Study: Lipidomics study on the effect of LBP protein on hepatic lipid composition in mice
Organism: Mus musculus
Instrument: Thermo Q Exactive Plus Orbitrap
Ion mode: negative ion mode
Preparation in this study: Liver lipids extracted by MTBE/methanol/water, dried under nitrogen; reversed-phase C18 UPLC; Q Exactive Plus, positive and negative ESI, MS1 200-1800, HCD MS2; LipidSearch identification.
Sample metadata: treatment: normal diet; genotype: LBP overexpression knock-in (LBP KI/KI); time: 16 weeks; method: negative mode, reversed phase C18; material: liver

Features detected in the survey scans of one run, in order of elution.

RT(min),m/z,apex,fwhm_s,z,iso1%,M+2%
15.23,708.647,2.3e5,8,1,52,-
15.23,698.618,1.4e5,10,-,-,-
15.23,476.794,5.0e4,93,-,-,-
15.23,396.891,4.7e4,11,-,-,-
15.23,209.116,3.7e4,59,-,-,-
15.26,380.711,1.7e5,14,-,-,-
15.26,398.852,1.1e5,79,-,-,-
15.26,827.386,6.5e4,14,-,-,-
15.26,228.901,4.0e4,55,-,-,-
15.28,520.833,1.0e5,107,-,-,-
15.28,265.949,5.7e4,104,-,-,-
15.28,1092.299,5.3e4,23,-,-,-
15.28,215.027,4.0e4,11,-,-,-
15.28,400.845,3.7e4,8,-,-,-
15.30,479.865,4.9e4,19,-,-,-
15.33,1395.924,7.0e4,7,1,76,-
15.35,1443.923,1.8e5,7,1,119,52
15.35,1511.910,7.8e4,8,1,95,-
15.35,700.477,4.4e4,69,-,-,-
15.37,281.851,4.3e4,59,-,-,-
15.37,280.936,4.0e4,34,-,-,-
15.39,214.992,6.1e4,98,-,-,-
15.42,260.770,2.3e5,9,-,-,-
15.42,1605.913,2.1e5,7,1,98,53
15.42,252.776,2.0e5,18,-,-,-
15.42,264.765,2.0e5,8,-,-,-
15.42,446.637,2.0e5,10,-,-,-
15.42,356.700,2.0e5,7,-,-,-
15.42,254.773,1.8e5,10,-,-,-
15.42,1527.893,1.4e5,8,1,80,77
15.42,491.356,8.7e4,14,-,-,-
15.42,1615.864,8.0e4,7,-,-,-
15.42,1547.878,7.5e4,5,-,-,-
15.42,1531.905,7.1e4,5,1,114,-
15.42,262.805,6.6e4,164,-,-,-
15.42,240.869,6.5e4,18,-,-,-
15.42,266.762,6.2e4,14,-,-,-
15.42,214.952,6.1e4,46,-,-,-
15.42,1596.884,5.7e4,7,1,112,-
15.42,358.698,5.1e4,7,-,-,-
